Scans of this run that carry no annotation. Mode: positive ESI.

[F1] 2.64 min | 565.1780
273.075 58
379.081 49
391.078 29
397.091 45
409.092 68
410.094 29
427.104 88
445.117 34
451.100 23
457.112 42
469.109 34
475.110 23
481.114 40
493.115 31
499.123 51
511.124 83
529.133 100
547.145 55

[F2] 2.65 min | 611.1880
147.047 18
231.071 18
287.055 37
287.088 32
303.049 71
303.084 32
304.050 31
352.130 13
431.124 13
443.174 15
449.108 100
450.108 20
451.118 17
465.100 13
484.812 13
549.172 21
573.122 58
580.184 15

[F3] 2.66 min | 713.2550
115.040 3
133.049 4
257.081 100
258.085 18
419.133 29
420.138 9
581.183 3

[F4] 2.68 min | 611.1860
85.029 5
129.055 7
137.022 6
139.062 10
163.044 7
249.128 5
255.071 5
287.057 100
288.055 17
303.052 33
304.056 10
325.067 7
355.071 5
356.058 5
431.114 5
435.210 10
449.112 12
549.170 7

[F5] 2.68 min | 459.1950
139.029 55
139.040 100
143.110 15
153.020 26
153.131 14
201.032 14
229.120 21
255.067 31
291.004 12
309.185 12
332.196 18
353.071 17
354.064 18
368.091 12
372.073 13
442.194 17
445.092 22
445.113 16

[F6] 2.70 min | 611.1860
85.030 17
137.062 22
177.057 17
183.199 20
287.056 33
287.090 23
288.058 22
291.116 20
303.049 100
356.051 18
395.076 20
405.056 23
442.128 25
521.124 19
573.131 22
574.114 19
574.148 18
579.175 17

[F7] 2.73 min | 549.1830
137.023 3
255.065 100
256.068 20
257.079 15
258.083 3
266.084 2
395.079 2
409.089 2
413.085 2
425.085 2
426.090 2
429.113 3
485.098 4
497.106 6
515.114 5
516.122 3
525.143 3
532.032 2

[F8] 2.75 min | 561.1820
379.081 32
409.088 19
411.107 27
423.107 46
427.103 16
433.112 18
439.102 17
441.117 38
457.113 41
465.118 26
481.112 38
483.125 31
495.129 21
507.129 37
525.138 100
526.140 35
543.149 80
544.153 26

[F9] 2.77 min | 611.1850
85.026 11
177.054 9
257.083 54
287.051 8
289.074 15
303.051 88
304.056 16
336.149 7
374.076 10
409.184 7
465.105 28
564.203 9
573.155 71
579.131 10
579.174 100
581.178 9
595.165 13
597.185 18

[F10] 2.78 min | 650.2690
133.047 5
257.079 6
318.006 5
339.121 7
356.149 100
357.150 15
358.152 6
413.036 5
472.051 6
473.055 12
518.203 86
519.206 19
520.208 4

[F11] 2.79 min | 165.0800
84.960 3
91.055 11
119.050 32
120.055 3
121.101 5
124.957 12
141.072 3
147.045 100
148.048 12

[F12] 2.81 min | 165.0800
83.930 4
84.961 12
91.055 11
94.967 6
108.961 3
113.962 6
119.050 28
119.089 4
120.052 4
121.102 6
123.046 4
124.957 36
125.961 8
126.956 8
127.968 4
141.072 4
147.045 100
148.047 11

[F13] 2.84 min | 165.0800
79.055 14
81.070 16
84.961 20
107.087 32
119.049 11
121.102 100
123.117 25
124.958 73
125.062 12
126.956 13
127.059 12
139.055 17
139.112 27
140.065 17
141.069 25
147.046 25
147.080 13
149.096 22

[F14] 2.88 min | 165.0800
81.070 13
84.959 16
91.053 8
93.071 19
95.086 9
105.071 14
107.087 10
119.086 18
121.102 100
122.105 10
123.117 17
124.956 44
125.961 10
139.057 7
139.112 22
140.062 13
147.081 19
149.096 16

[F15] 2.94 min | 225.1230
79.055 8
93.070 34
97.969 8
101.950 8
121.067 23
141.956 4
165.055 100
166.057 16
181.118 11
207.099 5
209.115 13
209.124 5

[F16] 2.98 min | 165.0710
83.929 10
84.959 24
93.069 8
94.965 11
105.071 8
107.086 8
113.963 15
123.045 7
123.078 8
124.957 100
125.958 17
126.956 12
127.965 9
137.103 7
142.969 8
147.080 17
149.022 7
165.069 81

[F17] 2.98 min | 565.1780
85.029 3
129.056 3
299.056 8
329.066 11
330.070 2
353.066 22
354.069 5
365.065 3
383.077 49
384.079 12
385.083 2
401.087 27
402.090 7
419.098 100
419.156 2
420.102 24
421.102 4

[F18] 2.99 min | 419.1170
137.024 5
147.045 3
257.081 13
258.083 4
299.056 31
300.058 7
311.052 3
329.066 22
330.070 5
353.066 59
354.069 17
365.066 20
366.069 5
383.076 100
384.080 26
385.083 4
401.085 13
402.089 4

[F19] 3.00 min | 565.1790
85.029 4
129.055 3
299.055 8
329.066 11
330.066 2
353.065 23
354.067 5
365.066 3
383.076 53
384.079 10
401.086 27
402.091 6
419.097 100
420.101 23
421.102 5
511.124 2

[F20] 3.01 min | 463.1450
313.071 19
325.071 5
343.082 69
344.084 13
367.082 20
368.084 6
373.092 10
381.098 6
397.093 26
398.094 6
409.093 16
410.096 3
427.103 59
428.107 15
429.109 4
445.113 100
446.116 28
447.119 5

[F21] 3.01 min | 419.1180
137.023 2
257.080 8
299.056 28
300.059 5
311.054 3
329.065 23
330.071 3
337.071 3
353.066 53
354.071 13
355.075 4
365.067 15
366.069 4
383.076 100
384.080 23
385.080 5
401.087 13
402.089 3

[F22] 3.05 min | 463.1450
245.081 7
313.070 73
314.075 12
343.081 100
344.084 10
353.098 8
367.081 59
368.085 11
379.080 12
381.098 9
397.092 34
398.099 14
409.092 57
410.099 12
427.103 63
428.105 12
445.113 50
446.117 16

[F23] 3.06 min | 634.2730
84.044 9
89.060 21
133.086 27
137.025 31
139.046 10
147.042 20
163.073 13
220.100 65
221.102 15
257.081 100
258.083 10
340.154 75
442.158 10
464.115 10
499.057 19
502.210 18
541.128 10
617.334 14

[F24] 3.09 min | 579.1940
85.028 3
129.056 3
271.060 100
272.064 17
273.073 5
399.106 3
417.120 3
433.113 71
434.117 17
435.119 4

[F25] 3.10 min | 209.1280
81.034 9
84.960 19
96.961 36
107.086 16
121.103 17
123.083 14
126.947 13
128.949 19
147.122 13
149.096 15
149.130 16
151.111 24
165.128 100
166.129 14
181.087 12
191.143 23
192.103 10
193.141 37

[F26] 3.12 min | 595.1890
129.056 5
287.054 15
288.061 4
299.054 3
329.066 100
330.068 20
331.068 3
369.059 16
387.076 5
413.086 53
414.088 15
415.101 4
431.096 52
432.101 16
449.109 93
450.110 24
451.115 5
577.155 3

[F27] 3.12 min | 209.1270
84.961 16
95.086 8
96.961 30
107.087 12
121.102 10
128.953 26
133.103 9
135.117 7
149.097 18
149.133 9
151.073 34
153.090 8
165.089 12
165.129 100
166.130 12
181.086 11
192.103 7
193.141 23

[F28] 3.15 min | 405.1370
165.020 13
195.029 66
231.029 12
237.040 20
249.040 56
250.043 7
267.050 13
273.077 19
285.070 100
286.077 13
297.077 24
315.085 25
324.978 7
326.995 6
339.087 10
351.087 7
369.097 23
387.107 10

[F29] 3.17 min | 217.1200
83.050 9
85.065 3
89.061 4
101.060 9
111.045 52
112.048 4
113.060 2
127.076 5
129.056 3
155.071 100
156.075 9
173.082 65
174.085 6
199.097 7

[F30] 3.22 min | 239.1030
107.050 27
112.958 6
123.047 6
131.049 100
132.053 10
135.045 5
147.045 43
148.048 7
151.069 5
163.073 41
164.072 5
171.079 10
178.032 18
181.082 4
195.081 9
213.091 31
221.151 4
226.059 5

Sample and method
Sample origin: Camellia sinensis
Run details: material: green tea
Study: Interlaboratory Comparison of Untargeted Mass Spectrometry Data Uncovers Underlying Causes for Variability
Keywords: natural products, green tea, comparison
